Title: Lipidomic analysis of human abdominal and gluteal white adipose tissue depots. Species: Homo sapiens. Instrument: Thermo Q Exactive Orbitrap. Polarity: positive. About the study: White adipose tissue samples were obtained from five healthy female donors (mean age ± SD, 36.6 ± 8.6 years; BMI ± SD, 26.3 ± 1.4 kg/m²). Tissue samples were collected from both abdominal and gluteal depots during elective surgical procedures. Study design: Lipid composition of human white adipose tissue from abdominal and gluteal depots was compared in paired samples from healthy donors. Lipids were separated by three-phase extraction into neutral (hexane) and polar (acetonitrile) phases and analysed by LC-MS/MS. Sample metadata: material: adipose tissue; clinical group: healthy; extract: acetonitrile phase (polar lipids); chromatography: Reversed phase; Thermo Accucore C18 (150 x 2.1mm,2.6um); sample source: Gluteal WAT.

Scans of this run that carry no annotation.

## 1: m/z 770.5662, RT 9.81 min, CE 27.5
86.0971	23
162.9560	29
184.0737	100
587.5026	5
711.4372	4

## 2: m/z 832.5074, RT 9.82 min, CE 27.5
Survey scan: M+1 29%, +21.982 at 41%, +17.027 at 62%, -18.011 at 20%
86.0971	17
124.9379	6
142.9484	8
146.9820	28
184.0737	65
461.2049	32
465.2364	11
648.5056	6
649.5087	25
745.4768	100

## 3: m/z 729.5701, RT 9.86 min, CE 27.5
86.0971	14
146.9820	21
184.0737	100
210.0700	15
228.0806	3
270.1275	4
524.4767	5
546.4569	6
711.5622	9

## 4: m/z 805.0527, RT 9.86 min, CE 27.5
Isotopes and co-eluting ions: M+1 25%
57.0707	3
69.0541	3
71.0737	5
71.0863	4
81.0706	4
86.0971	50
95.0861	5
146.9820	100
207.0396	4
313.2741	12
489.2385	6
599.5044	8
600.5075	3
621.4865	80
622.4897	33
745.4786	8
746.4824	4

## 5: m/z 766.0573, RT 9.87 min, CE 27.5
86.0971	13
146.9820	11
184.0737	100
542.4916	7
543.4954	5
622.4891	3

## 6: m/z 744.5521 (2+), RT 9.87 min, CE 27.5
120.9665	4
162.9559	5
164.0085	6
184.0736	100
603.4756	7
701.4521	8

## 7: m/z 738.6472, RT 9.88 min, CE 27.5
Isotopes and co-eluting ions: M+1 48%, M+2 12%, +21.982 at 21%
86.0971	6
184.0737	100

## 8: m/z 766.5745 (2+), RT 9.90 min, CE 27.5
146.9820	4
184.0737	100

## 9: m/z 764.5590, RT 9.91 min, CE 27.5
86.0971	10
146.9819	7
184.0737	100
542.4919	4

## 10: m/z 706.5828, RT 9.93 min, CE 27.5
86.0971	5
184.0736	100
185.0770	3

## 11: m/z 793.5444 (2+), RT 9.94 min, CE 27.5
146.9820	30
184.0737	79
185.0771	11
542.4919	89
575.5045	4
597.4862	11
621.4863	4
622.4901	4
623.5011	11
666.4842	100
721.4786	5
725.5577	37
747.4942	3
780.5518	4
806.5674	3

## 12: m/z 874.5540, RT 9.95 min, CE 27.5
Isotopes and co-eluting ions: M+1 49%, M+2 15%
71.0738	3
81.0706	4
86.0971	37
146.9820	100
207.0397	5
465.2391	4
601.5201	26
623.5017	93
747.4941	33
806.5675	20

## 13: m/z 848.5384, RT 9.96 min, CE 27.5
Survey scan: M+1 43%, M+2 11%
81.0706	3
86.0971	34
95.0861	4
146.9820	100
207.0396	5
465.2384	4
575.5044	28
597.4865	85
721.4790	32
780.5524	20

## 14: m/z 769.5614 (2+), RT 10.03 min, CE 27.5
146.9821	13
184.0737	100
185.0771	7
575.5045	4
586.4973	4
597.4865	14
721.4787	6
780.5519	5

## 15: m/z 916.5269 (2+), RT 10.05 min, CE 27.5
146.9820	52
465.2384	4
575.5043	24
597.4861	100
721.4787	67
780.5523	69

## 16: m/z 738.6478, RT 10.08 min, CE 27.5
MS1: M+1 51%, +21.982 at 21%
86.0971	5
184.0737	100

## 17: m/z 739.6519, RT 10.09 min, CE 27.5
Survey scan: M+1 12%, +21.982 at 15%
86.0971	7
184.0737	100
185.0771	14
556.5074	8

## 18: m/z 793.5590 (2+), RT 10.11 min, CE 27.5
146.9820	99
184.0737	100
185.0771	15
542.4918	33
575.5045	17
597.4863	58
598.4893	11
601.5201	14
621.4855	7
623.5016	59
624.5049	7
652.5393	11
666.4841	40
721.4787	25
725.5577	15
747.4941	23
780.5521	19
806.5680	19

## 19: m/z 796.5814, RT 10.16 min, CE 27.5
86.0971	17
162.9560	23
184.0737	100

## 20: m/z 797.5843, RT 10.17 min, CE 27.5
86.0971	15
162.9560	19
184.0738	100
185.0772	12

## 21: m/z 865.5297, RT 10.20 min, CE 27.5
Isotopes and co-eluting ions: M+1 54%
81.0706	3
86.0971	39
95.0861	4
96.9632	6
146.9821	100
162.9561	5
207.0398	5
465.2383	3
575.5048	27
597.4867	94
624.5049	7
721.4791	35
780.5527	25

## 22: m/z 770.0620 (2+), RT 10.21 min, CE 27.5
146.9821	13
162.9561	4
184.0738	100
185.0772	7
586.4913	5
597.4861	5

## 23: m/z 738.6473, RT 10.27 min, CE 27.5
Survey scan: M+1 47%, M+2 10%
86.0971	6
120.9666	4
164.0086	5
184.0738	100

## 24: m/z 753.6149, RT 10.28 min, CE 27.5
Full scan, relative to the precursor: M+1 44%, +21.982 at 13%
86.0971	6
184.0737	100

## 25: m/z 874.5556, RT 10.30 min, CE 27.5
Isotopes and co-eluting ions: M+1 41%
71.0737	3
81.0706	4
86.0971	39
95.0861	4
146.9820	100
207.0396	5
465.2370	3
601.5203	26
623.5018	98
747.4944	31
806.5683	17

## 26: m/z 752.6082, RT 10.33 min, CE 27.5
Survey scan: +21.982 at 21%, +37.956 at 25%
86.0971	6
184.0736	100

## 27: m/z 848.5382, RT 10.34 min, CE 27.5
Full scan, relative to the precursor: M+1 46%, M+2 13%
71.0737	3
81.0706	3
86.0971	39
95.0861	4
146.9820	100
162.9560	5
184.0737	3
207.0396	5
465.2384	4
575.5046	30
597.4864	93
721.4789	36
780.5524	21

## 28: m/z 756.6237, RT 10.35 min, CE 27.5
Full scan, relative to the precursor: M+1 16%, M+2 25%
86.0971	7
184.0737	100
185.0771	24
186.0780	17

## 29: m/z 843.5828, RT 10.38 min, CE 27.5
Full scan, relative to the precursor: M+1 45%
86.0971	33
146.9821	100
184.0737	4
207.0397	5
474.2985	4
570.5483	30
592.5305	71
716.5229	32
775.5963	22

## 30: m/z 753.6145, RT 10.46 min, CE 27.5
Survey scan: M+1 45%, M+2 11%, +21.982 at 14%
86.0971	5
184.0737	100

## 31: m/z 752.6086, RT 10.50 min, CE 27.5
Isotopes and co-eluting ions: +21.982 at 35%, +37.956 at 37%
86.0971	5
184.0736	100

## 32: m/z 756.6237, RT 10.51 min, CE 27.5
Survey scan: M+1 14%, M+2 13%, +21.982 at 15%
86.0971	7
184.0737	100
185.0771	24
186.0779	19

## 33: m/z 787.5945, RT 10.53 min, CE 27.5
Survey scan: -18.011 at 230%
86.0971	8
184.0738	100
185.0772	31
186.0780	22

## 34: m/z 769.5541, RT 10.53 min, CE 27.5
86.0971	8
146.9820	6
184.0737	100
185.0771	17
186.0779	5

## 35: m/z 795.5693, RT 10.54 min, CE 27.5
86.0971	7
184.0736	100
185.0770	12

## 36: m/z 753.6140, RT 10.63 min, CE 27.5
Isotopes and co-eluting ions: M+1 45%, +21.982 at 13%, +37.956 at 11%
86.0971	5
184.0737	100

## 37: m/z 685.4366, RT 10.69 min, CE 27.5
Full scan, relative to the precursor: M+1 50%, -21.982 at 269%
685.3146	1
685.3392	1
685.4373	100
685.5350	1
685.5599	1

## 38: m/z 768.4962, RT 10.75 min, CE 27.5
86.0970	6
184.0736	100

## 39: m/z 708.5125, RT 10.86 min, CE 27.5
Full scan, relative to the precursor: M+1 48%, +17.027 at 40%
55.0295	6
439.2040	15
495.2670	100
551.3298	79
555.3243	5
607.3923	35
611.3872	5
663.4547	8

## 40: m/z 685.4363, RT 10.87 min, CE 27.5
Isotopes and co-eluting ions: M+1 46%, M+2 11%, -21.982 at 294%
96.9640	1
685.4372	100

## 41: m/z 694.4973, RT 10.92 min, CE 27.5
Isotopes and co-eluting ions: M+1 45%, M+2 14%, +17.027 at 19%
55.0293	6
184.0737	16
185.0772	4
439.2044	16
495.2670	100
551.3298	76
555.3246	11
607.3924	35
611.3872	11
663.4544	7
667.4490	7

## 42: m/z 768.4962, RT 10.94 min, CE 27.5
86.0970	7
184.0736	100

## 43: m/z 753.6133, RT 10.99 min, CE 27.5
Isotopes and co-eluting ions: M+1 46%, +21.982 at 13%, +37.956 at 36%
86.0971	5
184.0737	100

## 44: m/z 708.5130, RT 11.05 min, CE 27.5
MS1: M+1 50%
55.0294	6
184.0737	8
439.2039	16
495.2668	100
551.3295	75
555.3245	10
607.3920	34
611.3872	10
663.4545	7
667.4496	6

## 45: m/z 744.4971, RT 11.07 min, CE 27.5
86.0970	6
184.0736	100

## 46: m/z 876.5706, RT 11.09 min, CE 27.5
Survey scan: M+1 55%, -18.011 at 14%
86.0971	31
95.0862	4
146.9820	100
207.0397	4
265.2531	4
467.2542	5
603.5359	29
625.5178	71
749.5103	29
808.5839	17

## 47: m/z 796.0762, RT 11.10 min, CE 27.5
86.0971	15
146.9820	25
184.0737	100
185.0771	10
599.5020	4
625.5175	4

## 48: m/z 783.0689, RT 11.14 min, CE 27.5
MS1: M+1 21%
83.0862	3
86.0971	31
95.0861	4
109.1017	3
146.9820	100
184.0737	12
577.5203	17
578.5235	5
599.5021	27
600.5056	8
723.4945	6

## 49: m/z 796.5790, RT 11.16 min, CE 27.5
86.0971	8
146.9820	8
184.0736	100

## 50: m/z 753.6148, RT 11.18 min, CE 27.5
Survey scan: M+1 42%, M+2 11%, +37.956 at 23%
86.0971	5
184.0736	100

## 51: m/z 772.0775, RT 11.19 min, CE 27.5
86.0971	9
146.9820	6
184.0737	100
185.0771	11

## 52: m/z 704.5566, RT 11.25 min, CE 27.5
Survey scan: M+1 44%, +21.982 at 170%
86.0971	5
184.0737	100
185.0771	4

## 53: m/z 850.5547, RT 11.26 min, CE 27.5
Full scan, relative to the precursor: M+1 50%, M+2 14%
86.0971	34
95.0861	3
146.9820	100
207.0396	4
467.2543	4
577.5201	33
599.5021	74
723.4945	34
782.5681	23

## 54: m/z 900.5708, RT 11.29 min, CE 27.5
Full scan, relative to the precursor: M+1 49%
86.0971	27
146.9820	51
341.3056	6
489.2387	4
627.5353	8
649.5177	100
773.5100	24
832.5834	11

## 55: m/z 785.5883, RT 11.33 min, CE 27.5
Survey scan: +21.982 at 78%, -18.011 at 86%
86.0971	10
146.9820	11
184.0737	100
185.0771	13
602.5120	3

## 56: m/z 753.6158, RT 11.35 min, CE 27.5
86.0971	14
146.9820	8
184.0737	100
363.2899	3
364.2932	4
570.5233	31
694.5158	9

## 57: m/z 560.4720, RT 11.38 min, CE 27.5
96.9631	100
269.2480	36

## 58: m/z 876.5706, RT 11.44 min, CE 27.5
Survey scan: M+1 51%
81.0706	3
86.0971	34
95.0862	4
146.9821	100
207.0396	5
465.2386	4
603.5358	26
625.5179	83
749.5104	32
808.5839	19

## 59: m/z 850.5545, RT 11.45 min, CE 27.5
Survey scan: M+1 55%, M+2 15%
86.0971	30
95.0862	4
146.9820	100
207.0396	5
577.5201	34
599.5021	71
723.4942	33
782.5685	23

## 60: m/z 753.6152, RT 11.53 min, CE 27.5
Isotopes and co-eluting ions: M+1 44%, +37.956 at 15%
86.0971	10
146.9820	5
184.0737	100
570.5230	19
694.5156	5
